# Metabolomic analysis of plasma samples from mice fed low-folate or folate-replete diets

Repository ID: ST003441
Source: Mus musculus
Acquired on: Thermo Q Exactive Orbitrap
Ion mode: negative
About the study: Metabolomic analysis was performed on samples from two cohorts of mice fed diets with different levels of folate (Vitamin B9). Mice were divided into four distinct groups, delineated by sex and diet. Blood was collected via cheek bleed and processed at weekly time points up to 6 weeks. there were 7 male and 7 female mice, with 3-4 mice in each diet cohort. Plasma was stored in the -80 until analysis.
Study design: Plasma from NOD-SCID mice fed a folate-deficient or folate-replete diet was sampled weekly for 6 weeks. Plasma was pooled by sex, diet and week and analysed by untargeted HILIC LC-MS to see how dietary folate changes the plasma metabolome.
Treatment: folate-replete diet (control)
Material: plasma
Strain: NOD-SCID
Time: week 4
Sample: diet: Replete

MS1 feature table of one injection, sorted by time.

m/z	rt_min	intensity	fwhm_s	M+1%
116.960	5.32	3.6e4	191	-
117.037	5.34	1.8e5	17	-
71.014	5.34	1.2e5	14	-
194.940	5.34	4.4e4	34	-
220.977	5.36	7.1e4	15	-
467.142	5.36	4.8e4	21	-
172.062	5.36	3.8e4	45	-
110.036	5.36	3.5e4	24	-
155.947	5.38	5.2e4	25	-
104.044	5.40	1.6e5	21	-
226.084	5.40	1.5e5	17	-
411.091	5.40	7.7e4	30	-
185.869	5.40	6.6e4	57	-
150.023	5.40	5.1e4	21	-
116.040	5.40	4.2e4	17	-
209.828	5.40	3.8e4	47	-
140.978	5.40	3.4e4	32	-
110.025	5.44	6.2e4	31	-
187.867	5.44	5.6e4	50	-
298.914	5.46	1.1e5	128	18
180.034	5.46	1.0e5	65	-
253.120	5.46	6.6e4	23	-
156.031	5.46	5.6e4	17	-
292.892	5.46	5.4e4	28	-
156.944	5.46	4.5e4	26	-
133.051	5.48	1.1e5	41	-
188.940	5.48	5.4e4	27	-
263.023	5.50	2.1e5	17	-
619.303	5.50	4.4e4	30	-
385.697	5.50	4.0e4	34	-
466.106	5.50	3.6e4	20	-
166.047	5.50	3.4e4	23	-
276.800	5.50	3.4e4	41	-
232.925	5.54	2.6e5	42	-
325.185	5.54	5.1e4	64	-
470.010	5.54	4.4e4	59	-
125.900	5.56	2.6e5	76	-
396.866	5.56	4.6e4	18	-
311.169	5.56	4.2e4	23	-
208.098	5.56	3.5e4	90	-
304.053	5.58	3.3e5	14	-
428.289	5.58	1.9e5	29	28
172.098	5.58	1.0e5	25	-
265.148	5.58	1.0e5	91	-
381.044	5.58	9.2e4	8	-
419.012	5.58	6.5e4	97	-
202.062	5.58	4.5e4	6	-
888.571	5.58	3.8e4	76	-
194.119	5.58	3.6e4	53	-
292.141	5.60	3.8e5	26	-
258.921	5.60	3.4e5	237	-
216.831	5.60	2.7e5	193	-
89.046	5.60	2.3e5	7	-
207.078	5.60	1.4e5	16	-
314.729	5.60	1.1e5	22	-
341.176	5.60	8.3e4	14	-
335.903	5.60	8.1e4	14	-
114.902	5.60	6.0e4	18	-
233.925	5.60	5.5e4	15	-
377.143	5.60	5.3e4	15	-
227.023	5.60	5.3e4	9	-
113.061	5.60	4.7e4	9	-
392.033	5.60	4.2e4	18	-
135.971	5.60	3.9e4	200	-
199.073	5.60	3.5e4	17	-
225.796	5.62	4.3e5	49	-
189.058	5.62	3.6e5	13	-
136.863	5.62	2.8e5	38	-
89.002	5.62	2.8e5	5	-
125.900	5.62	2.8e5	20	-
203.869	5.62	1.8e5	140	-
227.794	5.62	1.3e5	27	-
312.732	5.62	1.2e5	24	-
157.051	5.62	9.1e4	226	-
328.046	5.62	8.1e4	24	-
239.093	5.62	5.1e4	78	-
243.088	5.62	4.4e4	11	-
103.015	5.64	2.3e5	12	-
130.126	5.64	9.5e4	19	-
287.798	5.64	8.8e4	6	-
174.955	5.64	8.4e4	46	-
156.067	5.64	8.0e4	42	-
426.931	5.64	8.0e4	20	-
290.182	5.64	7.8e4	15	-
299.158	5.64	7.3e4	20	-
187.109	5.64	6.8e4	5	-
199.098	5.64	6.0e4	11	-
197.958	5.64	5.7e4	20	-
465.305	5.66	2.1e5	38	-
130.093	5.66	1.9e5	14	-
190.051	5.66	1.6e5	19	-
188.061	5.66	1.3e5	13	-
231.069	5.66	9.4e4	15	-
237.006	5.66	8.6e4	8	-
140.072	5.66	7.4e4	61	-
282.110	5.66	6.3e4	6	-
130.095	5.66	6.2e4	7	-
252.965	5.66	4.7e4	7	-
272.973	5.68	3.6e5	17	-
336.899	5.68	3.3e5	19	27
